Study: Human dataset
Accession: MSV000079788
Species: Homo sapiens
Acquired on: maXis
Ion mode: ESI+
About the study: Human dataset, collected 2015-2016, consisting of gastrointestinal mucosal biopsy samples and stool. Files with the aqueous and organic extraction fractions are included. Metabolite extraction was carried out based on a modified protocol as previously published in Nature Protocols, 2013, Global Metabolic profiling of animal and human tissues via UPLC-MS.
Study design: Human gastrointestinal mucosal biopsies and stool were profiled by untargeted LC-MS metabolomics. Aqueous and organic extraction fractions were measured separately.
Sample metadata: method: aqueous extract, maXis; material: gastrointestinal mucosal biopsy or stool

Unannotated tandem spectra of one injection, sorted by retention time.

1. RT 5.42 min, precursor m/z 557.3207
102.0663 : 282, 124.0806 : 460, 133.0869 : 999, 141.0698 : 106, 144.0779 : 509, 146.0941 : 284, 155.0970 : 113, 166.0870 : 396, 168.1035 : 170, 177.1115 : 618, 178.1146 : 199, 188.1011 : 269, 190.1193 : 119, 207.0573 : 124, 221.1362 : 124, 262.1281 : 113, 277.0939 : 164, 303.1064 : 108, 349.1801 : 198, 365.1470 : 114, 393.2085 : 113, 437.2305 : 115, 463.2551 : 168, 481.2537 : 293, 525.2819 : 156, 540.6280 : 113, 555.2986 : 386, 555.6365 : 414

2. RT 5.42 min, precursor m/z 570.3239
129.0974 : 170, 133.0860 : 770, 144.0760 : 747, 152.0600 : 160, 155.0956 : 267, 166.0900 : 657, 174.0737 : 201, 177.1124 : 999, 188.1027 : 278, 210.1142 : 195, 233.0694 : 367, 262.1241 : 151, 453.2462 : 150, 463.2537 : 159, 481.2506 : 217, 507.2730 : 172

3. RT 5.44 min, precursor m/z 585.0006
110.0690 : 217, 131.0689 : 190, 133.0862 : 574, 134.0874 : 242, 144.0768 : 999, 166.0880 : 968, 177.1112 : 856, 188.0999 : 437, 189.0450 : 182, 210.1150 : 223, 221.1393 : 401, 251.0758 : 220, 419.2277 : 203, 558.0204 : 191, 569.3142 : 187, 569.9704 : 189

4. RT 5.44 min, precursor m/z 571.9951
102.0683 : 283, 124.0808 : 454, 133.0850 : 999, 144.0752 : 243, 146.0932 : 251, 155.0983 : 108, 166.0879 : 384, 168.1089 : 132, 175.0982 : 125, 177.1118 : 946, 188.1012 : 153, 189.0420 : 105, 210.1141 : 139, 221.1339 : 194, 233.0707 : 125, 243.1226 : 165, 287.1465 : 103, 305.1525 : 114, 349.1819 : 120, 393.2146 : 134, 435.2221 : 115, 437.2325 : 202, 481.2617 : 197, 525.2916 : 175, 551.2961 : 112, 569.3121 : 188, 569.9724 : 433, 570.3081 : 321

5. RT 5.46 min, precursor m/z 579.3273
102.0690 : 384, 110.0728 : 146, 124.0805 : 130, 133.0863 : 999, 144.0770 : 555, 146.0715 : 117, 146.0925 : 295, 155.0977 : 100, 166.0896 : 162, 177.1131 : 653, 188.1022 : 245, 196.0792 : 99, 221.1376 : 273, 222.1426 : 104, 240.1123 : 98, 277.0910 : 106, 375.2000 : 114, 376.2023 : 102, 463.2547 : 134, 555.6330 : 110

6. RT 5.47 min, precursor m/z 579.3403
102.0669 : 398, 110.0730 : 62, 111.0432 : 61, 111.0723 : 60, 124.0802 : 238, 125.0820 : 57, 133.0863 : 999, 139.0490 : 62, 144.0759 : 248, 146.0937 : 113, 152.0588 : 67, 155.0986 : 126, 166.0901 : 145, 175.0956 : 86, 177.1112 : 440, 178.1163 : 134, 188.1021 : 124, 190.1212 : 62, 196.0849 : 60, 199.1201 : 62, 210.1182 : 73, 218.0993 : 72, 221.1379 : 139, 276.1500 : 58, 391.1973 : 61, 479.2375 : 55, 557.2997 : 60, 562.9562 : 61

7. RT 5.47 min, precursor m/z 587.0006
102.0683 : 288, 117.0903 : 133, 124.0809 : 314, 131.0703 : 115, 133.0859 : 999, 144.0755 : 376, 146.0943 : 340, 149.0843 : 105, 155.0979 : 187, 157.0860 : 93, 166.0885 : 394, 168.1034 : 152, 177.1115 : 671, 188.1005 : 191, 221.1370 : 212, 240.1018 : 115, 393.2041 : 116, 435.2252 : 90, 525.2880 : 114, 558.0061 : 94, 584.6511 : 352, 584.9830 : 273, 585.3145 : 203

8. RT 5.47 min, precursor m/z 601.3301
110.0729 : 37, 133.0868 : 114, 144.0766 : 130, 166.0873 : 71, 177.1115 : 155, 188.1002 : 56, 210.1126 : 33, 218.1008 : 36, 221.1361 : 47, 233.0711 : 29, 254.1407 : 29, 277.0954 : 67, 419.2266 : 31, 595.3258 : 28, 599.3258 : 250, 599.6625 : 198, 601.3314 : 999

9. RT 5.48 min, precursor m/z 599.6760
133.0861 : 848, 144.0770 : 827, 146.0932 : 261, 166.0889 : 784, 174.0745 : 349, 177.1118 : 999, 188.1013 : 349, 210.1158 : 290, 221.1371 : 370, 233.0696 : 243, 277.0929 : 232, 375.2029 : 209, 427.2301 : 233, 479.2395 : 234, 525.2882 : 318

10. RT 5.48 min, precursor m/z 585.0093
102.0694 : 219, 113.0571 : 144, 124.0799 : 318, 133.0851 : 999, 137.0777 : 126, 144.0751 : 558, 146.0942 : 226, 155.0978 : 226, 159.0915 : 220, 166.0894 : 380, 168.1063 : 248, 175.0935 : 105, 177.1110 : 557, 188.1012 : 356, 190.1204 : 116, 210.1120 : 108, 221.1349 : 195, 223.1277 : 102, 305.1569 : 119, 323.1706 : 100, 349.1850 : 149, 393.2122 : 127, 437.2384 : 167, 525.2902 : 115

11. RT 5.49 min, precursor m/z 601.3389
102.0692 : 133, 110.0712 : 65, 124.0815 : 75, 133.0862 : 428, 134.0893 : 51, 139.0324 : 60, 144.0755 : 219, 155.0994 : 71, 161.0422 : 51, 166.0879 : 123, 175.0879 : 52, 177.1117 : 352, 188.1012 : 57, 190.1208 : 54, 221.1385 : 97, 243.1180 : 47, 254.1452 : 47, 265.1635 : 43, 349.1743 : 73, 393.2043 : 80, 435.2101 : 56, 437.2299 : 61, 599.3232 : 241, 599.6599 : 213, 601.3309 : 999

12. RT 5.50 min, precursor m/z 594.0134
102.0675 : 524, 110.0737 : 102, 111.0741 : 108, 117.0896 : 101, 120.0811 : 165, 124.0790 : 543, 131.0651 : 183, 133.0859 : 983, 137.0642 : 189, 144.0763 : 347, 146.0930 : 123, 155.0978 : 338, 159.1005 : 127, 166.0885 : 183, 174.0721 : 100, 175.0976 : 113, 177.1108 : 999, 178.1131 : 181, 188.1022 : 236, 210.1148 : 107, 213.0794 : 119, 218.0971 : 152, 221.1402 : 122, 331.1719 : 100, 349.1860 : 111, 481.2755 : 127, 577.6343 : 117, 591.3276 : 129

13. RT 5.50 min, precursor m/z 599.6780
102.0673 : 294, 110.0709 : 85, 117.0885 : 87, 124.0815 : 232, 129.0995 : 88, 131.0670 : 85, 133.0855 : 999, 134.0894 : 110, 144.0765 : 492, 146.0921 : 260, 155.0977 : 169, 166.0893 : 399, 168.1060 : 100, 177.1112 : 709, 188.1021 : 260, 196.0769 : 84, 221.1398 : 291, 331.1729 : 93, 375.2012 : 122, 393.2110 : 105, 437.2322 : 120, 479.2440 : 87, 525.2885 : 115, 569.3131 : 143

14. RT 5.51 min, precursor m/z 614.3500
102.0683 : 169, 124.0802 : 170, 133.0847 : 999, 137.0485 : 185, 138.0335 : 176, 144.0771 : 728, 161.0440 : 227, 166.0896 : 517, 177.1116 : 986, 188.1046 : 655, 196.0898 : 257, 210.1172 : 240, 221.1390 : 227, 232.1253 : 190, 233.0686 : 223, 419.2132 : 227, 507.2760 : 219

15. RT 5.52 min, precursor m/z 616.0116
102.0668 : 104, 110.0733 : 88, 124.0804 : 82, 133.0860 : 401, 144.0764 : 193, 146.0921 : 63, 166.0888 : 187, 175.0956 : 56, 177.1116 : 226, 188.1033 : 132, 199.0925 : 63, 221.1373 : 99, 265.1586 : 89, 305.1500 : 54, 375.1989 : 56, 393.2117 : 57, 507.2791 : 70, 525.2828 : 51, 614.0002 : 253, 614.3344 : 280, 616.0083 : 999

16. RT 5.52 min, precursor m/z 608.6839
89.0625 : 64, 102.0671 : 421, 110.0710 : 59, 124.0797 : 292, 129.0982 : 117, 133.0863 : 999, 136.0746 : 138, 137.0638 : 65, 139.0501 : 79, 142.0927 : 65, 144.0765 : 188, 146.0921 : 126, 155.0976 : 123, 159.0927 : 256, 166.0882 : 254, 168.1063 : 87, 175.0804 : 59, 177.1120 : 426, 188.1027 : 142, 221.1364 : 136, 232.1249 : 89, 404.2152 : 64, 419.2166 : 61, 497.2299 : 66, 586.6550 : 75

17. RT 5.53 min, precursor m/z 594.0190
102.0681 : 711, 110.0687 : 89, 111.0753 : 198, 122.0622 : 117, 124.0812 : 421, 131.0692 : 87, 132.0810 : 104, 133.0851 : 999, 134.0894 : 99, 144.0762 : 236, 146.0932 : 284, 155.0988 : 294, 159.0987 : 88, 166.0904 : 294, 177.1111 : 529, 178.1183 : 114, 183.1517 : 87, 187.0943 : 115, 188.1040 : 285, 195.0600 : 92, 210.1167 : 112, 221.1346 : 117, 244.1207 : 97, 259.0951 : 92, 262.1265 : 150, 436.2220 : 107, 571.9739 : 97, 577.6446 : 91

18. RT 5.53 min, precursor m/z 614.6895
102.0675 : 335, 124.0794 : 214, 129.1011 : 129, 133.0858 : 999, 144.0767 : 506, 145.0144 : 109, 146.0918 : 179, 155.0987 : 234, 166.0887 : 383, 168.1061 : 186, 175.0963 : 150, 177.1117 : 767, 178.1149 : 158, 188.1040 : 197, 196.0828 : 125, 199.1232 : 112, 221.1367 : 165, 232.1297 : 137, 349.1781 : 116, 393.2035 : 111, 551.2990 : 143, 567.2942 : 111, 569.3052 : 124, 611.3195 : 107

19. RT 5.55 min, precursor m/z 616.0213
102.0674 : 442, 110.0693 : 145, 124.0794 : 319, 133.0864 : 999, 134.0884 : 259, 144.0748 : 645, 146.0922 : 226, 155.0967 : 321, 161.0452 : 137, 166.0883 : 505, 168.1066 : 222, 177.1125 : 445, 188.1026 : 415, 199.1189 : 197, 221.1374 : 379, 232.1272 : 179, 265.1607 : 155, 393.2054 : 131, 437.2261 : 157, 481.2672 : 200, 525.2881 : 170, 569.3047 : 128, 613.3400 : 141, 614.0025 : 596, 614.3377 : 561

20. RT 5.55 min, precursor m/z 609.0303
102.0680 : 401, 110.0714 : 155, 120.0780 : 181, 124.0805 : 266, 129.1035 : 128, 133.0859 : 999, 134.0888 : 224, 136.0745 : 138, 144.0766 : 405, 146.0908 : 309, 155.0976 : 228, 157.1375 : 110, 159.0905 : 332, 160.0949 : 110, 166.0888 : 197, 168.1055 : 131, 177.1118 : 519, 178.1147 : 140, 184.0561 : 119, 188.1019 : 168, 196.0879 : 110, 221.1344 : 316, 266.1227 : 106, 269.1292 : 169, 393.2083 : 109, 568.2865 : 109, 568.7769 : 115, 569.3146 : 119

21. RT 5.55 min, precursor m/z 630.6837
102.0681 : 69, 124.0793 : 149, 133.0862 : 456, 134.0896 : 52, 144.0756 : 377, 146.0935 : 111, 155.0990 : 84, 166.0891 : 205, 177.1115 : 336, 188.1018 : 74, 199.1240 : 51, 210.1123 : 82, 219.1190 : 56, 221.1344 : 120, 222.1367 : 47, 243.1208 : 54, 265.1602 : 61, 437.2340 : 96, 481.2704 : 66, 613.3338 : 64, 628.6757 : 203, 629.0110 : 135, 630.6789 : 999

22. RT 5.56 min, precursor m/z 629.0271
102.0681 : 234, 124.0792 : 355, 133.0872 : 999, 144.0765 : 473, 146.0918 : 234, 155.0960 : 108, 166.0892 : 300, 168.1066 : 108, 177.1112 : 744, 178.1189 : 83, 188.1034 : 149, 210.1152 : 137, 221.1378 : 255, 232.1287 : 110, 243.1211 : 81, 276.1556 : 75, 375.1946 : 102, 435.2219 : 87, 481.2554 : 132, 613.3318 : 95

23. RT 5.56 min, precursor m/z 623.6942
133.0860 : 27, 331.9517 : 22, 393.9688 : 31, 415.9708 : 23, 455.9848 : 30, 475.9920 : 28, 477.9878 : 48, 540.0055 : 149, 558.0149 : 34, 622.0281 : 999

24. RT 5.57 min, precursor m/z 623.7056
133.0857 : 29, 331.9550 : 22, 393.9700 : 35, 413.9745 : 27, 415.9717 : 24, 455.9878 : 33, 475.9915 : 36, 477.9898 : 60, 540.0048 : 132, 558.0158 : 42, 622.0287 : 999

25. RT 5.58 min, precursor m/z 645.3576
102.0691 : 62, 110.0702 : 56, 120.0455 : 50, 124.0788 : 61, 133.0858 : 271, 134.0881 : 77, 144.0762 : 216, 146.0929 : 92, 155.0990 : 46, 166.0866 : 198, 177.1118 : 257, 188.1024 : 118, 199.1214 : 60, 210.1127 : 53, 221.1375 : 177, 233.0692 : 57, 254.1395 : 47, 309.1857 : 45, 481.2636 : 46, 569.3152 : 48, 613.3400 : 73, 643.3523 : 294, 643.6870 : 381, 645.3572 : 999

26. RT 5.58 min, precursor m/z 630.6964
102.0691 : 153, 110.0687 : 149, 124.0815 : 202, 129.1036 : 249, 133.0853 : 999, 134.0860 : 139, 144.0768 : 556, 146.0944 : 246, 155.0957 : 241, 156.0767 : 188, 166.0892 : 544, 175.0898 : 149, 177.1118 : 738, 188.1017 : 253, 193.1076 : 176, 210.1172 : 223, 221.1337 : 268, 239.1462 : 147, 266.1549 : 139, 375.1926 : 188, 437.2388 : 209, 525.2827 : 161, 569.3317 : 148, 628.6782 : 522, 629.0086 : 559

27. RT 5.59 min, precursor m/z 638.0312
102.0677 : 331, 103.0723 : 56, 115.0763 : 78, 120.0794 : 105, 124.0812 : 412, 131.0703 : 85, 133.0855 : 999, 134.0886 : 142, 144.0761 : 367, 146.0925 : 224, 155.0971 : 260, 157.0846 : 57, 166.0907 : 157, 168.1060 : 64, 177.1118 : 420, 178.1143 : 129, 182.0528 : 60, 188.1030 : 156, 199.1229 : 89, 210.1122 : 87, 221.1365 : 108, 265.1644 : 63, 375.1948 : 79, 463.2471 : 72, 481.2667 : 76, 602.0155 : 90

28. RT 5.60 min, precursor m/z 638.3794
102.0689 : 417, 110.0703 : 121, 111.0748 : 114, 115.0775 : 82, 117.0943 : 90, 124.0794 : 406, 133.0859 : 999, 134.0892 : 99, 136.0767 : 86, 144.0765 : 278, 146.0929 : 223, 155.0978 : 241, 156.0743 : 78, 166.0903 : 196, 168.1082 : 149, 174.0718 : 124, 177.1115 : 459, 178.1118 : 84, 188.1029 : 250, 190.1172 : 91, 196.0860 : 87, 210.1142 : 75, 221.1385 : 201, 481.2637 : 82, 539.3719 : 73, 551.2975 : 78, 602.0154 : 127, 616.0095 : 74

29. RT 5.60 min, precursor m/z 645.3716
102.0675 : 290, 124.0807 : 232, 133.0865 : 927, 134.0921 : 150, 135.0926 : 125, 136.0765 : 176, 144.0748 : 675, 146.0918 : 413, 155.0940 : 171, 161.0451 : 130, 166.0888 : 617, 167.0772 : 126, 177.1106 : 999, 179.0944 : 125, 179.1145 : 135, 210.1126 : 325, 221.1360 : 285, 232.1333 : 217, 309.1871 : 125, 437.2321 : 168, 479.2402 : 130, 481.2606 : 131, 569.3001 : 169, 574.3049 : 123, 643.3477 : 385, 643.6815 : 361

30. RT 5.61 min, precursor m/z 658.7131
102.0686 : 283, 110.0703 : 256, 120.0827 : 147, 124.0787 : 299, 129.1001 : 192, 133.0856 : 999, 134.0895 : 148, 136.0766 : 178, 144.0757 : 606, 146.0932 : 188, 166.0887 : 520, 168.1063 : 166, 177.1131 : 723, 188.1030 : 494, 199.0919 : 168, 199.1139 : 163, 203.0628 : 150, 210.1159 : 184, 218.1010 : 168, 221.1362 : 375, 232.1259 : 153, 254.1405 : 223, 260.1063 : 165, 317.1657 : 144, 350.1871 : 153, 419.2205 : 211, 479.2480 : 146, 523.2985 : 189

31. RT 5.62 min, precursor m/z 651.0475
102.0681 : 224, 110.0712 : 113, 124.0803 : 270, 127.0820 : 70, 129.1026 : 79, 130.0480 : 68, 131.0690 : 73, 133.0862 : 999, 144.0766 : 374, 146.0925 : 123, 155.0985 : 230, 156.0759 : 104, 166.0888 : 231, 175.0969 : 123, 177.1118 : 401, 188.1019 : 185, 190.0934 : 61, 199.1241 : 101, 210.1118 : 148, 221.1369 : 117, 222.1432 : 62, 227.1109 : 65, 235.1185 : 99, 265.1614 : 66, 276.1563 : 64, 353.2044 : 62, 468.2260 : 90, 647.3542 : 77

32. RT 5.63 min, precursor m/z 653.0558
89.0602 : 94, 102.0675 : 455, 110.0718 : 197, 120.0827 : 117, 124.0803 : 544, 129.0993 : 137, 133.0860 : 999, 134.0907 : 91, 144.0779 : 306, 146.0932 : 349, 149.0749 : 94, 155.0966 : 223, 156.0773 : 134, 166.0890 : 200, 168.1066 : 201, 174.0674 : 91, 177.1110 : 614, 178.1122 : 107, 199.1181 : 98, 201.1156 : 97, 207.1248 : 110, 221.1387 : 132, 233.0711 : 107, 346.1769 : 96, 389.1846 : 97, 493.2574 : 98, 622.0175 : 94, 651.0051 : 107

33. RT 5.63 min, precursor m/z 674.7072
102.0669 : 85, 122.0620 : 40, 124.0816 : 72, 129.1019 : 80, 131.0696 : 37, 133.0862 : 266, 134.0914 : 42, 139.0310 : 43, 144.0758 : 132, 146.0927 : 62, 166.0879 : 149, 167.0685 : 44, 177.1107 : 288, 178.1141 : 46, 183.0719 : 36, 188.1008 : 207, 210.1126 : 68, 212.1015 : 44, 221.1369 : 105, 331.1716 : 66, 493.7451 : 39, 613.3422 : 59, 646.8226 : 38, 672.6985 : 296, 673.0366 : 132, 674.7070 : 999

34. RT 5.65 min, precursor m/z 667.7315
102.0688 : 629, 110.0717 : 82, 111.0733 : 120, 120.0799 : 165, 124.0802 : 279, 129.1034 : 145, 131.0690 : 168, 133.0857 : 999, 134.0901 : 83, 144.0768 : 225, 146.0932 : 403, 155.0992 : 226, 156.1008 : 79, 159.0906 : 144, 166.0905 : 396, 177.1115 : 485, 178.1127 : 115, 188.1020 : 163, 195.1186 : 74, 210.1178 : 97, 221.1393 : 110, 222.1342 : 83, 240.0973 : 92, 254.1571 : 86, 391.2005 : 85, 569.3173 : 77, 622.0243 : 377, 623.0259 : 91

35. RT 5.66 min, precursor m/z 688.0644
102.0667 : 171, 111.0756 : 135, 113.0593 : 192, 124.0796 : 168, 129.1022 : 208, 131.0750 : 128, 133.0849 : 999, 143.0655 : 123, 144.0759 : 809, 146.0937 : 263, 155.0995 : 150, 166.0882 : 523, 168.1087 : 191, 173.1291 : 236, 177.1099 : 903, 188.1022 : 441, 210.1158 : 259, 211.1431 : 159, 221.1340 : 284, 243.1196 : 140, 254.1445 : 126, 611.3530 : 126, 622.0186 : 176, 684.3890 : 123

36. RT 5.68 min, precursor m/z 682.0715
102.0679 : 310, 111.0737 : 109, 124.0798 : 476, 129.0541 : 95, 131.0610 : 119, 133.0866 : 999, 134.0914 : 180, 144.0770 : 193, 146.0701 : 104, 146.0915 : 204, 155.0995 : 200, 159.1039 : 94, 166.0906 : 212, 168.1025 : 92, 174.0730 : 104, 177.1116 : 386, 186.1277 : 128, 187.0027 : 88, 188.1037 : 88, 210.1264 : 89, 221.1379 : 181, 232.1293 : 171, 283.1717 : 100, 481.2627 : 89, 506.2856 : 104, 559.8055 : 88, 622.0279 : 394, 680.0394 : 102

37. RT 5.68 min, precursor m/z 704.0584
102.0686 : 81, 110.0698 : 95, 124.0813 : 84, 129.1018 : 147, 133.0869 : 288, 134.0886 : 54, 144.0766 : 256, 146.0939 : 63, 155.0996 : 113, 157.0898 : 73, 166.0885 : 490, 177.1122 : 125, 188.1021 : 192, 199.0941 : 54, 211.1431 : 60, 221.1352 : 149, 232.1282 : 60, 235.7941 : 56, 276.1542 : 51, 287.1413 : 55, 331.1735 : 60, 375.2004 : 56, 393.2142 : 81, 702.0524 : 160, 702.1240 : 58, 702.3847 : 176, 704.0587 : 999

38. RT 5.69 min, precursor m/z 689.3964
102.0670 : 161, 110.0709 : 142, 120.0833 : 223, 122.0616 : 176, 124.0796 : 181, 129.1004 : 189, 133.0857 : 999, 144.0765 : 679, 146.0934 : 224, 166.0875 : 611, 167.0961 : 146, 173.1260 : 192, 177.1109 : 623, 188.1018 : 177, 199.1272 : 198, 201.1213 : 187, 221.1382 : 319, 224.0977 : 135, 232.1293 : 153, 233.0706 : 147, 486.2954 : 134, 526.2604 : 134, 602.0333 : 144, 613.3504 : 191, 629.9795 : 140, 650.4806 : 160, 687.3781 : 333, 687.7161 : 439

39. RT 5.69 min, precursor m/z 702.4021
102.0682 : 182, 122.0614 : 162, 124.0802 : 471, 133.0860 : 951, 136.0751 : 181, 139.0324 : 182, 144.0771 : 737, 146.0925 : 319, 166.0891 : 734, 168.1031 : 333, 177.1112 : 999, 178.1134 : 198, 187.1441 : 213, 188.1017 : 200, 199.1219 : 209, 210.1138 : 402, 219.1205 : 192, 221.1376 : 445, 240.1057 : 167, 254.1389 : 182, 287.1536 : 162, 331.1808 : 202, 347.1652 : 274, 393.2061 : 392, 462.2557 : 162, 525.2872 : 210, 530.2973 : 160, 655.3508 : 228

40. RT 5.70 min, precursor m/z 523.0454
102.0678 : 467, 124.0803 : 226, 129.1076 : 128, 130.0469 : 123, 131.0710 : 135, 133.0859 : 999, 134.0916 : 113, 139.0323 : 206, 144.0761 : 224, 145.0132 : 106, 146.0955 : 252, 152.0587 : 157, 166.0910 : 165, 174.0698 : 235, 175.0956 : 191, 177.1123 : 548, 185.0646 : 125, 189.0417 : 227, 190.1231 : 115, 196.0865 : 247, 210.1135 : 139, 218.0954 : 107, 221.1376 : 183, 233.0691 : 322, 262.1259 : 165, 277.0984 : 108, 393.2091 : 124, 463.2538 : 107

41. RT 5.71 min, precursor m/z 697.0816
102.0678 : 272, 104.0525 : 97, 111.0746 : 120, 120.0800 : 138, 124.0809 : 326, 129.1019 : 175, 130.1084 : 103, 132.0794 : 88, 133.0854 : 999, 134.0910 : 144, 136.0746 : 143, 144.0777 : 333, 146.0910 : 216, 155.0996 : 195, 156.0834 : 90, 166.0897 : 96, 168.1018 : 123, 177.1121 : 724, 181.1006 : 86, 188.1027 : 139, 204.0710 : 84, 205.0882 : 96, 221.1375 : 115, 319.1331 : 106, 539.3276 : 101, 613.3484 : 96, 657.3726 : 96, 674.6992 : 86

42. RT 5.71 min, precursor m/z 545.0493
102.0690 : 225, 124.0808 : 244, 131.0628 : 196, 133.0864 : 999, 139.0341 : 194, 144.0780 : 514, 145.0155 : 159, 146.0936 : 185, 152.0584 : 265, 155.0833 : 191, 166.0889 : 453, 174.0698 : 297, 177.1115 : 722, 183.0572 : 159, 188.1009 : 195, 189.0398 : 218, 196.0827 : 239, 221.1381 : 205, 232.1257 : 165, 233.0701 : 200, 240.1082 : 165, 262.1257 : 159, 321.1199 : 164, 393.2065 : 154, 543.2949 : 225, 543.5468 : 372, 545.0466 : 527

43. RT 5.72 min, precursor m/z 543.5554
102.0663 : 360, 124.0814 : 342, 131.0591 : 214, 133.0853 : 863, 139.0316 : 240, 144.0777 : 397, 146.0931 : 342, 152.0572 : 194, 161.0441 : 268, 162.0442 : 195, 166.0886 : 741, 177.1120 : 999, 188.1020 : 342, 210.1140 : 245, 218.0969 : 314, 221.1387 : 248, 233.0690 : 325, 277.0936 : 191, 393.2102 : 283, 419.2191 : 204, 437.2356 : 200, 463.2522 : 237, 481.2585 : 222

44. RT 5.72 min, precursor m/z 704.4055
110.0716 : 357, 124.0809 : 376, 129.1016 : 552, 133.0852 : 999, 144.0755 : 372, 146.0921 : 212, 166.0890 : 405, 168.1049 : 236, 174.0730 : 202, 175.0939 : 188, 177.1120 : 348, 183.0743 : 203, 186.1241 : 290, 188.1015 : 205, 198.0971 : 237, 207.7847 : 239, 210.1131 : 224, 216.0938 : 195, 221.1353 : 202, 229.1460 : 188, 293.1231 : 193, 343.1657 : 191, 353.1772 : 190, 595.3300 : 200, 622.0351 : 294, 702.0480 : 337, 702.3832 : 456, 702.7194 : 219

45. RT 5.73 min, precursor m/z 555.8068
124.0800 : 265, 133.0870 : 843, 138.0304 : 196, 139.0333 : 183, 144.0760 : 674, 146.0916 : 207, 152.0583 : 203, 166.0890 : 418, 168.1054 : 249, 174.0748 : 267, 177.1124 : 999, 178.1146 : 176, 188.1022 : 513, 189.0412 : 257, 210.1139 : 187, 221.1381 : 272, 233.0704 : 295, 262.1244 : 200, 277.0962 : 273, 437.2297 : 203, 481.2496 : 176, 554.3054 : 279, 555.8024 : 814

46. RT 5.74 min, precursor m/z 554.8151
102.0656 : 200, 131.0602 : 137, 133.0851 : 999, 137.0634 : 150, 139.0321 : 144, 144.0752 : 627, 145.0167 : 217, 146.0932 : 232, 152.0611 : 177, 166.0893 : 444, 174.0720 : 331, 177.1122 : 730, 188.1021 : 426, 196.0858 : 288, 221.1385 : 331, 232.1261 : 220, 262.1240 : 215, 265.1624 : 147, 277.0947 : 200, 481.2636 : 154, 525.2891 : 169, 543.2991 : 163, 553.0464 : 190

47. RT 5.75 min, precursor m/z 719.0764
102.0673 : 133, 110.0716 : 161, 120.0809 : 112, 129.1012 : 218, 131.0681 : 99, 133.0861 : 316, 134.0906 : 109, 144.0759 : 330, 146.0932 : 106, 155.0969 : 160, 166.0901 : 176, 177.1131 : 231, 188.1022 : 233, 199.0877 : 112, 212.1362 : 92, 221.1364 : 109, 222.1517 : 101, 232.1308 : 103, 251.1293 : 114, 282.1800 : 92, 481.2599 : 110, 657.3551 : 110, 695.3600 : 118, 701.3997 : 117, 716.7254 : 98, 717.0715 : 143, 717.3909 : 215, 719.0683 : 999

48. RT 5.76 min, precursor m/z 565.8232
102.0672 : 260, 124.0809 : 430, 133.0848 : 999, 137.0615 : 170, 138.0340 : 203, 144.0761 : 714, 146.0923 : 186, 152.0605 : 185, 161.0441 : 203, 166.0886 : 444, 174.0727 : 227, 177.1114 : 873, 188.1024 : 357, 189.0461 : 174, 196.0816 : 219, 210.1144 : 223, 218.0970 : 153, 221.1349 : 219, 277.0926 : 179, 365.1461 : 153, 393.2060 : 199, 481.2602 : 207, 525.2899 : 210

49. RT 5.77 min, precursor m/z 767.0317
102.0561 : 125, 110.0710 : 364, 120.0812 : 472, 129.1023 : 238, 133.0852 : 140, 166.0626 : 216, 171.1123 : 443, 177.1080 : 126, 181.1084 : 311, 185.0900 : 162, 192.0758 : 363, 199.1077 : 530, 209.1021 : 999, 210.1053 : 264, 221.1124 : 232, 280.1390 : 459, 281.1432 : 169, 282.1445 : 145, 300.1536 : 153, 318.1630 : 787, 319.1654 : 226, 337.1597 : 148, 466.2000 : 182, 601.2787 : 137, 763.0977 : 140, 763.4307 : 299, 763.7598 : 183, 764.0962 : 126

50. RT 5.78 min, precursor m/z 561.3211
102.0686 : 368, 111.0418 : 116, 124.0791 : 389, 131.0610 : 223, 133.0858 : 999, 134.0929 : 95, 144.0762 : 606, 146.0926 : 284, 155.0975 : 96, 166.0876 : 344, 168.1052 : 180, 174.0716 : 163, 175.0917 : 123, 177.1107 : 576, 178.1169 : 97, 188.1022 : 104, 196.0831 : 99, 210.1176 : 121, 218.0949 : 108, 221.1378 : 123, 233.0700 : 141, 262.1221 : 124, 277.0954 : 114, 349.1826 : 101, 393.2069 : 144, 481.2529 : 97, 525.2870 : 143, 551.2957 : 119

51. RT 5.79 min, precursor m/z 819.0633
110.0717 : 258, 120.0807 : 262, 136.0777 : 87, 171.1129 : 258, 181.1048 : 79, 185.0905 : 64, 199.1069 : 432, 200.1125 : 63, 203.1015 : 102, 209.1031 : 108, 221.1117 : 222, 231.0970 : 78, 266.1223 : 78, 282.1453 : 182, 300.1528 : 191, 318.1645 : 999, 319.1674 : 236, 337.1975 : 250, 365.1922 : 189, 408.2341 : 74, 436.2291 : 250, 437.2367 : 76, 465.2312 : 114, 493.2491 : 97, 622.2878 : 98, 623.2870 : 53, 785.3531 : 60, 786.3591 : 59
